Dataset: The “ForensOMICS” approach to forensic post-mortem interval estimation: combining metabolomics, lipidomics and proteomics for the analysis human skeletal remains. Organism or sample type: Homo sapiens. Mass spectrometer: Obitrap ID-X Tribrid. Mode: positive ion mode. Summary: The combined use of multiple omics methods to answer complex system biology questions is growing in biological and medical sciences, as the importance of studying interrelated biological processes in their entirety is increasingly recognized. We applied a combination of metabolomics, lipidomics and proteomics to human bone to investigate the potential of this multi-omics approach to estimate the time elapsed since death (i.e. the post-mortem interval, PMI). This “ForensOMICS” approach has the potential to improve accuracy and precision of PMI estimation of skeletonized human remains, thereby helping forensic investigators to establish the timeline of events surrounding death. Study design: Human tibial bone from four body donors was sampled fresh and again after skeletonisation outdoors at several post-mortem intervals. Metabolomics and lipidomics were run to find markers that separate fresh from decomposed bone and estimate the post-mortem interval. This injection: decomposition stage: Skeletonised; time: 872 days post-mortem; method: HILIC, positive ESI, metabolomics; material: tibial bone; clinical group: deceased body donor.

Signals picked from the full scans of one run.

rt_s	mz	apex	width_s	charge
224	115.086	6.6e4	6	-
224	672.408	6.2e4	8	2
224	222.148	6.2e4	4	-
224	167.081	6.0e4	6	-
224	254.113	5.6e4	7	-
224	296.185	5.5e4	7	-
224	240.134	5.5e4	8	-
224	157.097	2.3e5	4	-
224	252.095	1.2e5	5	-
224	197.128	1.0e5	6	-
224	286.139	6.1e4	4	-
224	308.121	5.5e4	6	-
225	201.159	4.3e5	5	1
225	694.421	8.1e4	8	2
225	253.129	8.0e4	6	-
226	122.096	5.2e5	3	1
226	593.087	9.4e4	8	-
226	118.065	8.9e4	5	-
226	385.208	7.4e4	7	-
226	306.206	5.8e4	10	-
226	612.425	5.8e4	12	-
227	106.073	1.6e5	5	-
227	412.236	6.9e4	9	-
227	716.435	6.0e4	15	-
227	556.441	5.5e4	13	-
228	258.206	2.4e5	7	1
228	202.180	2.3e5	6	1
228	200.164	6.2e4	11	-
228	155.081	5.6e4	7	-
230	166.097	1.7e5	6	-
230	524.374	9.5e4	3	-
230	636.445	7.3e4	18	-
230	137.045	6.6e4	5	-
230	369.250	1.5e5	7	-
231	184.108	3.6e5	6	1
231	443.311	3.0e5	9	1
231	813.572	3.0e5	14	2
231	777.543	2.1e5	14	-
231	835.585	2.1e5	5	-
231	799.556	1.9e5	4	-
231	857.597	1.6e5	10	2
231	646.468	1.6e5	10	-
231	721.506	1.5e5	5	-
231	173.459	1.5e5	3	-
231	753.470	1.5e5	3	1
231	731.457	1.4e5	10	-
231	652.410	1.4e5	14	-
231	821.569	1.3e5	5	2
231	563.737	1.3e5	4	-
231	602.442	1.2e5	9	-
231	880.113	1.2e5	14	-
231	198.079	1.2e5	5	-
231	318.227	1.0e5	9	-
231	861.669	9.6e4	23	-
231	539.049	9.1e4	7	-
231	797.496	8.5e4	4	-
231	656.530	8.1e4	12	-
231	208.133	7.5e4	7	-
231	583.075	7.2e4	10	-
231	186.123	7.1e4	5	-
231	760.461	7.1e4	3	-
231	887.608	6.6e4	8	-
231	866.097	6.4e4	21	-
231	215.175	6.1e4	5	-
231	315.264	5.9e4	5	-
231	902.628	5.7e4	6	-
231	842.024	5.6e4	19	-
231	624.956	5.4e4	17	-
231	288.253	5.2e5	6	1
231	231.133	1.7e5	5	-
231	599.881	7.9e4	14	-
231	382.223	7.6e4	6	-
231	373.172	6.3e4	6	-
231	239.175	5.5e4	5	-
232	253.116	7.6e4	6	-
232	339.191	7.2e4	6	-
233	142.122	1.9e5	5	-
233	370.209	1.3e5	6	-
233	528.405	8.7e4	9	-
233	506.260	6.6e4	6	-
234	392.191	2.2e5	9	1
234	244.129	6.2e4	7	-
234	213.159	6.1e4	10	-
234	344.243	1.8e5	13	1
234	684.391	1.3e5	6	1
234	182.081	1.2e5	8	-
234	185.092	6.8e4	11	-
235	218.175	8.6e4	5	-
235	514.286	1.4e5	7	1
236	245.095	1.8e5	5	-
236	146.117	1.7e5	4	-
236	386.254	1.0e5	9	-
236	123.091	8.8e4	8	-
236	555.313	8.6e4	8	-
236	251.100	7.7e4	7	-
236	200.103	7.0e4	5	-
236	209.092	6.8e4	5	-
236	183.076	6.7e4	5	-
236	227.175	6.6e4	10	-
236	700.556	5.8e4	31	-
